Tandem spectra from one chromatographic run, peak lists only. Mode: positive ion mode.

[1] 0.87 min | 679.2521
506.1712 6
383.1027 7
369.1180 8
366.1359 27
365.1332 100
338.1068 16
337.1023 88
287.0444 6
177.1046 6
105.0341 5

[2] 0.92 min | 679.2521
502.0243 5
493.1678 5
398.0836 4
383.0897 9
367.1327 6
366.1368 38
365.1333 100
338.1080 12
337.1029 60
282.0107 5

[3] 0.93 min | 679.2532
485.1081 5
463.1567 5
383.0936 10
366.1365 20
365.1348 100
352.8909 5
338.1070 17
337.1025 47
206.0979 5
149.0262 5

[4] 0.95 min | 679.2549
507.0749 6
460.0596 7
401.0840 6
385.2257 7
366.1366 24
365.1342 100
338.1074 12
337.1026 88
221.1241 8
215.0175 6

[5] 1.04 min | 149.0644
132.0158 16
125.9357 14
123.0806 16
119.0730 13
117.0360 13
110.0104 14
106.0341 15
105.0318 100
99.9423 12
97.9902 15

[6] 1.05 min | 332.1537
273.0551 4
260.9963 4
236.0006 4
203.1346 4
150.0611 21
149.0586 100
105.0318 23
96.9950 4

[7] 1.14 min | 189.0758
189.0739 11
147.0611 10
146.0587 100
144.0798 26
143.0720 11
142.0659 14
119.0692 7
118.0633 22
117.0553 8
115.0527 14

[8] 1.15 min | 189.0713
189.0703 16
170.0562 19
147.0598 11
146.0588 100
144.0796 26
143.0715 33
142.0637 17
118.0637 23
117.0559 13
115.0526 31

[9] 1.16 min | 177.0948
175.1218 11
159.0002 9
141.0863 9
139.0467 10
131.0876 11
123.0424 32
118.0490 13
106.0267 10
105.0334 100
97.9489 9

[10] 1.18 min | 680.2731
543.0457 5
383.1058 5
382.1103 4
367.1379 8
366.1334 33
365.1343 100
338.1046 14
337.6711 6
337.1039 48
149.0188 5

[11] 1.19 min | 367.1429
367.1434 5
365.1346 100
209.0743 5
205.0960 6
188.0704 13
183.0933 5
146.0605 5

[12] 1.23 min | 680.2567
367.1395 8
366.1367 29
365.1330 100
340.0721 6
338.1071 25
337.1016 61
312.9370 5
211.0191 6
203.1034 5
191.0641 6

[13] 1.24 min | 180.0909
180.0877 56
178.0911 100
171.0828 71
170.0562 19
165.0877 34
163.1332 22
161.0970 23
159.9723 17
143.1052 56
105.0313 19

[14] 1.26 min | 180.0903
180.0897 54
178.0944 100
172.0896 29
171.0826 52
161.0979 50
144.1137 32
143.1040 74
118.0447 32
105.0355 77
91.0276 34

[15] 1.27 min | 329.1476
327.0780 29
286.2755 11
285.2773 14
251.0838 11
221.1448 12
183.0969 14
165.1249 11
153.0675 12
149.0581 100
105.0332 22

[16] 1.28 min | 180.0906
180.0887 46
178.0952 100
171.0838 36
159.9695 50
159.0805 21
148.0497 24
143.1060 31
141.9569 46
127.0044 24
113.9593 21

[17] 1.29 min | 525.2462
367.1407 10
366.1324 33
365.1344 100
362.0929 7
337.1023 14
211.0624 6
208.0262 6
193.0396 7
153.0208 6
105.0361 8

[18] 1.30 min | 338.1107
338.1070 100
327.1812 9
261.1440 10
260.0368 9
248.0856 10
212.0513 12
183.0966 22
180.0829 9
150.0741 11
141.0240 10

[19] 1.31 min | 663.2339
443.9754 5
367.1435 12
366.1371 21
365.1339 100
365.0157 6
362.1383 5
337.0971 10
302.0704 5
267.0761 5
201.1023 5

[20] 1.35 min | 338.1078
338.1046 100
257.0924 26
249.0936 11
248.0862 21
206.0894 21
183.0952 40
181.0817 32
179.0811 19
123.0418 11
105.0333 11

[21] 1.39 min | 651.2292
353.0553 7
339.1143 11
338.1073 21
337.1032 100
309.1571 5
250.9138 5
181.0554 6
180.0056 6
143.1012 6
85.1065 5

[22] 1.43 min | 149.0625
149.0594 100
147.0847 8
141.0585 22
137.0333 8
133.0480 9
127.0493 8
123.0829 9
111.9835 7
107.0898 8
105.0327 55

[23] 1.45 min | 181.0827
181.0820 100
171.0826 28
165.0878 59
159.9674 32
147.0427 17
130.0585 20
123.0792 19
123.0409 16
121.0707 19
97.9679 36

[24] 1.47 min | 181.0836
181.0831 100
179.1064 25
179.0704 21
171.0837 33
165.0861 52
141.9543 18
127.0522 21
123.0423 33
113.9600 17
97.9678 35

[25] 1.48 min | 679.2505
546.0382 7
385.2280 6
383.0860 8
366.1340 32
365.1334 100
347.0293 7
338.1080 16
337.1017 71
303.0905 6
206.0779 6

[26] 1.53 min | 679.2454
471.1449 6
425.0880 6
383.0979 13
367.1330 11
366.1380 45
365.1336 100
341.1546 6
338.1056 19
337.1024 62
150.0643 7

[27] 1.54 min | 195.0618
195.0606 8
184.9552 8
177.0883 16
174.9705 7
141.0867 7
123.0404 16
106.0363 17
105.0728 8
105.0322 100
98.9728 8

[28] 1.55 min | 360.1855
325.0305 6
321.1058 12
274.0843 6
199.0506 8
164.0759 20
163.0739 100
151.0499 6
149.0213 13
106.0363 11
105.0326 41

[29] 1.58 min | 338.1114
338.1068 100
336.1847 13
327.7784 12
261.0990 13
257.0924 19
209.0626 12
206.0608 11
183.0968 21
181.0836 64
112.9893 12

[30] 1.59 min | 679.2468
492.1440 8
460.4905 6
383.0920 10
366.1393 30
365.1327 100
340.0904 7
338.1085 26
337.1030 61
180.0882 7
178.9987 6

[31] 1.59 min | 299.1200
257.2448 5
243.0558 5
237.0646 5
229.0370 5
183.1034 7
178.0930 12
177.0892 100
123.0432 5
105.0323 25
99.1152 4

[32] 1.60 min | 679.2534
547.1586 4
383.0902 12
367.1379 6
366.1353 47
365.1349 100
338.1065 21
337.1037 86
313.2078 5

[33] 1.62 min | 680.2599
531.6124 10
367.1425 14
366.1355 38
365.1354 100
339.1139 11
338.1123 16
337.1009 88
322.1018 9
286.9670 9
191.0779 9

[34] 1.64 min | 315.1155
313.1618 32
178.0933 10
177.0897 94
163.0723 4
150.0635 15
149.0591 100
106.0335 7
105.0325 32

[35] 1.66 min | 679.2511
383.0951 16
367.1405 9
366.1362 42
365.2019 8
365.1334 100
338.1035 15
337.1004 99
258.9032 8
195.0558 7
149.0546 8

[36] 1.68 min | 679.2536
573.6118 6
521.3076 6
434.4606 6
367.1429 9
366.1377 29
365.1335 100
338.1054 21
337.1012 76
300.1937 5
247.0552 5

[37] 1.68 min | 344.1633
302.0222 4
275.0892 5
164.0780 15
163.0740 100
157.0783 4
106.0336 8
105.0566 4
105.0322 45

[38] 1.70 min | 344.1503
263.0754 5
237.0188 5
215.0352 7
175.1100 4
165.0798 7
164.0786 30
163.0743 100
140.9995 4
105.0313 40
104.9771 5

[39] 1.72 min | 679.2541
677.5448 8
659.1702 6
514.0833 6
367.1431 10
366.1350 31
365.1338 100
337.2368 6
337.1039 57
243.0962 7
199.0663 6

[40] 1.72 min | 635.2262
434.7051 8
417.0675 8
353.1936 9
338.1059 33
337.1027 100
294.1480 8
215.0264 7
187.0757 7
154.9526 7
105.0321 11

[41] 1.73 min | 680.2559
490.5707 5
385.2349 7
367.1325 9
366.1335 34
365.2550 5
365.1325 100
339.1000 6
338.1103 9
337.1028 67
328.1420 5

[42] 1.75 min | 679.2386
591.6114 7
572.7119 7
464.0770 6
368.9881 6
367.1417 9
366.1376 21
365.1341 100
339.1012 8
338.1065 21
337.1025 87

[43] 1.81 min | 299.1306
275.2596 12
274.0612 6
258.2418 9
257.2496 17
239.2290 7
178.0919 18
177.0893 100
123.0424 7
106.0338 7
105.0327 51

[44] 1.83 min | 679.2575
544.5852 5
444.5301 5
371.1299 5
367.1312 7
366.1377 17
365.1343 100
338.1053 15
337.1042 48
267.0143 5
239.0370 6

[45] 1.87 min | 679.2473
591.1522 10
585.5438 5
508.0874 5
440.0854 6
366.1375 24
365.1343 100
365.0765 5
338.1055 10
337.1039 53
291.0871 9

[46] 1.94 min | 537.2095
477.0324 7
365.1319 10
338.1062 27
337.1022 100
292.0955 11
225.1078 27
223.0917 8
207.0698 6
139.0337 7
95.0895 6

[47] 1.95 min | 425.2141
292.0883 19
291.0852 100
225.1086 45
224.0969 17
223.0935 44
165.0517 11
151.0364 8
147.0446 8
139.0368 45
123.0424 25

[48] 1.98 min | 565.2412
517.0536 6
367.1294 8
366.1359 22
365.1343 100
338.1099 8
337.0930 6
249.1847 6
245.0654 6
225.1087 17
223.0923 11

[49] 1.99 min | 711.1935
711.1885 23
579.1422 45
427.0988 41
421.1116 24
366.1393 28
365.1332 100
292.0821 21
291.0835 52
289.0676 24
139.0359 21

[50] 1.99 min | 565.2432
367.1382 5
366.1375 20
365.1348 100
291.0839 8
253.0996 9
251.1595 5
225.1074 9
223.1005 10
186.9914 5
129.0674 5

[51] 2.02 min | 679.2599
420.9663 4
367.1415 5
366.1369 22
365.1338 100
339.1124 5
338.1061 8
337.1019 51
244.0964 4
167.0646 4

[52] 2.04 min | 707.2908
579.1432 8
423.1268 8
366.1358 32
365.1335 100
289.0685 18
287.0511 11
283.0567 18
229.0481 11
163.0398 9
139.0356 9

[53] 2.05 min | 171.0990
171.0980 100
169.0482 27
154.0244 4
142.0565 4
141.0527 39
126.0296 6
125.0565 4
111.0063 7
109.0642 4
109.0262 9

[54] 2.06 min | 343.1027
327.0766 14
193.0481 15
181.0489 20
171.0986 10
164.0775 21
163.0742 100
147.0437 9
106.0355 9
105.0328 40
97.0302 9

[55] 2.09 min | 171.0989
171.0984 100
169.0802 2
169.0495 12
141.0530 17
126.0303 2
125.0604 2
112.0449 3
111.0409 2
111.0071 3
109.0289 3

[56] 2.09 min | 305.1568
305.1551 100
241.0861 6
169.0466 6
151.0719 6
138.0610 13
137.0583 89
123.0352 9
122.0339 19
107.0498 7
94.0396 9

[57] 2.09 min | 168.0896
168.0898 66
150.1199 9
149.1152 100
141.0518 21
139.0750 7
132.1062 6
131.1057 17
117.0895 7
111.0058 16
109.0275 6

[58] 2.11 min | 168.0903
168.0898 100
153.0904 5
150.1206 15
149.1152 72
132.1089 9
131.1057 22
125.0594 11
117.0898 10
111.0047 6
105.0351 5

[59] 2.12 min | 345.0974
327.0783 9
193.0466 21
185.0800 10
165.0535 9
164.0764 17
163.0739 100
163.0361 9
123.0444 15
106.0382 11
105.0325 61

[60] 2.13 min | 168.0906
168.0891 58
150.1196 13
149.9621 6
149.1155 100
131.1044 17
125.0938 7
123.0432 11
121.0501 8
117.0904 14
111.0081 8

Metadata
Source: Homo sapiens
Mass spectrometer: maXis
Sample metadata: material: skin swab
Project: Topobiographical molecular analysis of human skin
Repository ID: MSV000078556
